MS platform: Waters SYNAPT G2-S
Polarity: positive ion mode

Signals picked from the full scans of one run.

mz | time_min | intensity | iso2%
832.599 | 9.22 | 8.6e2 | -
569.448 | 9.22 | 3.7e2 | -
760.580 | 9.24 | 3.2e3 | -
744.548 | 9.24 | 2.7e3 | -
788.573 | 9.24 | 1.7e3 | -
441.323 | 9.24 | 1.2e3 | -
381.276 | 9.24 | 1.1e3 | -
509.324 | 9.24 | 9.0e2 | -
481.311 | 9.24 | 6.7e2 | -
485.345 | 9.24 | 5.8e2 | -
826.626 | 9.24 | 5.6e2 | -
703.552 | 9.24 | 4.4e2 | -
716.551 | 9.26 | 3.9e3 | 18
700.521 | 9.26 | 3.4e3 | -
656.495 | 9.26 | 3.0e3 | -
279.094 | 9.26 | 2.4e3 | -
776.627 | 9.26 | 1.4e3 | -
946.668 | 9.26 | 8.3e2 | -
308.207 | 9.26 | 7.6e2 | -
577.443 | 9.26 | 6.8e2 | -
797.557 | 9.26 | 6.3e2 | -
545.345 | 9.26 | 5.7e2 | -
721.449 | 9.26 | 4.0e2 | -
840.292 | 9.26 | 3.5e2 | -
628.501 | 9.27 | 7.2e3 | -
672.527 | 9.27 | 4.9e3 | -
858.616 | 9.27 | 3.1e3 | 17
612.469 | 9.27 | 2.2e3 | -
902.643 | 9.27 | 2.1e3 | -
283.264 | 9.27 | 1.9e3 | -
549.413 | 9.27 | 1.5e3 | -
568.443 | 9.27 | 1.1e3 | -
573.399 | 9.27 | 1.1e3 | -
529.373 | 9.27 | 1.0e3 | -
589.371 | 9.27 | 1.0e3 | -
551.414 | 9.27 | 9.2e2 | -
633.398 | 9.27 | 8.7e2 | -
815.606 | 9.27 | 8.3e2 | -
677.426 | 9.27 | 8.2e2 | -
507.390 | 9.27 | 6.1e2 | -
733.525 | 9.27 | 4.7e2 | -
973.760 | 9.27 | 4.5e2 | -
595.446 | 9.29 | 1.5e3 | -
864.678 | 9.29 | 1.2e3 | -
250.179 | 9.29 | 9.9e2 | -
617.426 | 9.29 | 9.1e2 | -
645.461 | 9.29 | 8.2e2 | -
266.172 | 9.29 | 7.5e2 | -
753.530 | 9.29 | 7.5e2 | -
605.399 | 9.29 | 7.0e2 | -
424.283 | 9.29 | 6.2e2 | -
835.518 | 9.29 | 4.6e2 | -
820.559 | 9.29 | 3.9e2 | -
639.394 | 9.29 | 3.8e2 | -
496.421 | 9.31 | 6.0e3 | -
815.591 | 9.31 | 2.8e3 | -
972.742 | 9.31 | 1.7e3 | -
511.361 | 9.31 | 1.5e3 | -
747.467 | 9.31 | 1.4e3 | 17
791.492 | 9.31 | 9.8e2 | -
379.261 | 9.31 | 6.9e2 | -
732.493 | 9.31 | 6.8e2 | -
517.339 | 9.31 | 5.9e2 | -
702.542 | 9.31 | 4.6e2 | -
488.396 | 9.31 | 4.6e2 | -
435.368 | 9.32 | 5.8e3 | -
309.279 | 9.32 | 5.0e3 | -
555.387 | 9.32 | 4.5e3 | -
594.458 | 9.32 | 3.8e3 | -
452.395 | 9.32 | 3.6e3 | -
347.316 | 9.32 | 2.9e3 | -
571.362 | 9.32 | 2.4e3 | -
703.439 | 9.32 | 2.3e3 | 18
369.299 | 9.32 | 1.8e3 | -
151.097 | 9.32 | 1.7e3 | -
533.405 | 9.32 | 1.5e3 | -
550.430 | 9.32 | 1.4e3 | -
687.468 | 9.32 | 1.3e3 | -
429.298 | 9.32 | 1.1e3 | -
731.493 | 9.32 | 8.6e2 | -
527.334 | 9.32 | 6.9e2 | -
636.475 | 9.32 | 6.8e2 | -
554.462 | 9.32 | 5.0e2 | -
427.341 | 9.32 | 4.6e2 | -
790.593 | 9.32 | 4.3e2 | -
706.509 | 9.32 | 4.0e2 | -
677.473 | 9.32 | 3.6e2 | -
599.414 | 9.34 | 4.5e3 | -
577.432 | 9.34 | 4.0e3 | -
659.414 | 9.34 | 3.6e3 | -
615.387 | 9.34 | 3.4e3 | -
643.441 | 9.34 | 2.7e3 | -
621.458 | 9.34 | 2.5e3 | 12
665.485 | 9.34 | 1.8e3 | -
457.330 | 9.34 | 1.5e3 | -
578.433 | 9.34 | 1.3e3 | -
732.512 | 9.34 | 1.1e3 | -
473.305 | 9.34 | 9.9e2 | -
709.509 | 9.34 | 7.8e2 | -
750.619 | 9.34 | 5.3e2 | -
335.168 | 9.34 | 4.9e2 | -
798.563 | 9.34 | 4.2e2 | -
397.379 | 9.36 | 1.8e3 | -
774.544 | 9.36 | 6.9e2 | -
816.601 | 9.36 | 5.6e2 | -
565.317 | 9.36 | 4.1e2 | -
509.327 | 9.38 | 9.7e2 | -
823.316 | 9.38 | 5.6e2 | -
656.499 | 9.38 | 5.4e2 | -
640.588 | 9.39 | 3.3e3 | -
340.395 | 9.39 | 2.1e3 | -
956.761 | 9.39 | 1.6e3 | -
401.239 | 9.39 | 1.1e3 | -
469.354 | 9.39 | 8.8e2 | -
750.608 | 9.39 | 7.7e2 | -
839.289 | 9.39 | 7.3e2 | -
594.425 | 9.39 | 4.4e2 | -
421.354 | 9.39 | 4.1e2 | -
423.221 | 9.39 | 3.9e2 | -
692.491 | 9.39 | 3.5e2 | -
904.693 | 9.41 | 1.4e3 | -
758.566 | 9.41 | 6.5e2 | -
615.393 | 9.41 | 6.5e2 | -
689.525 | 9.41 | 5.0e2 | -
815.578 | 9.44 | 4.4e3 | -
355.285 | 9.44 | 2.6e3 | -
516.427 | 9.44 | 1.9e3 | -
327.254 | 9.44 | 1.8e3 | -
544.457 | 9.44 | 1.8e3 | -
820.614 | 9.44 | 1.0e3 | -
817.598 | 9.44 | 9.3e2 | -
795.606 | 9.44 | 9.2e2 | -
909.793 | 9.44 | 7.2e2 | -
684.577 | 9.44 | 6.9e2 | -
841.580 | 9.44 | 5.7e2 | -
479.334 | 9.44 | 5.7e2 | -
1020.845 | 9.44 | 5.1e2 | -
740.640 | 9.44 | 4.9e2 | -
104.071 | 9.44 | 4.2e2 | -
691.525 | 9.44 | 4.2e2 | -
396.211 | 9.44 | 4.1e2 | -
706.503 | 9.44 | 3.9e2 | -
782.574 | 9.44 | 3.8e2 | -
509.342 | 9.44 | 3.6e2 | -
922.770 | 9.44 | 3.6e2 | -
950.803 | 9.46 | 6.2e3 | 24
626.482 | 9.46 | 9.0e2 | -
493.350 | 9.46 | 7.9e2 | -
698.593 | 9.46 | 7.1e2 | -
425.326 | 9.46 | 7.1e2 | -
689.532 | 9.46 | 6.3e2 | -
566.391 | 9.46 | 6.1e2 | -
609.344 | 9.46 | 5.3e2 | -
737.546 | 9.46 | 4.5e2 | -
734.546 | 9.46 | 4.5e2 | -
880.759 | 9.47 | 1.6e3 | -
776.623 | 9.47 | 1.6e3 | -
732.598 | 9.47 | 6.7e2 | -
818.360 | 9.47 | 5.5e2 | -
313.275 | 9.47 | 4.8e2 | -
1001.815 | 9.47 | 4.3e2 | -
666.003 | 9.47 | 3.9e2 | -
646.463 | 9.47 | 3.9e2 | -
778.579 | 9.47 | 3.8e2 | -
761.591 | 9.47 | 3.8e2 | -
830.547 | 9.49 | 4.2e3 | 20
483.369 | 9.49 | 1.3e3 | -
908.791 | 9.49 | 1.2e3 | -
840.590 | 9.49 | 1.1e3 | -
395.207 | 9.49 | 1.1e3 | -
240.233 | 9.49 | 7.9e2 | -
761.573 | 9.49 | 6.6e2 | -
812.575 | 9.49 | 6.2e2 | -
768.548 | 9.49 | 6.0e2 | -
455.337 | 9.49 | 5.4e2 | -
578.660 | 9.49 | 5.2e2 | -
776.530 | 9.49 | 5.0e2 | -
978.831 | 9.49 | 4.4e2 | -
745.597 | 9.49 | 3.9e2 | -
664.515 | 9.49 | 3.9e2 | -
813.596 | 9.49 | 3.6e2 | -
774.594 | 9.51 | 1.8e3 | -
465.319 | 9.51 | 1.4e3 | -
481.294 | 9.51 | 1.1e3 | -
820.619 | 9.51 | 5.9e2 | -
719.529 | 9.51 | 5.8e2 | -
531.366 | 9.51 | 5.6e2 | -
717.501 | 9.51 | 4.5e2 | -
690.537 | 9.51 | 4.1e2 | -
730.569 | 9.53 | 2.7e3 | 14
955.758 | 9.53 | 2.4e3 | -
539.382 | 9.53 | 9.7e2 | -
770.569 | 9.53 | 8.7e2 | -
724.522 | 9.53 | 6.2e2 | -
1041.777 | 9.53 | 5.3e2 | -
547.339 | 9.53 | 4.8e2 | -
638.394 | 9.53 | 3.9e2 | -
636.470 | 9.53 | 3.6e2 | -
661.503 | 9.53 | 3.5e2 | -
686.542 | 9.54 | 2.7e3 | -
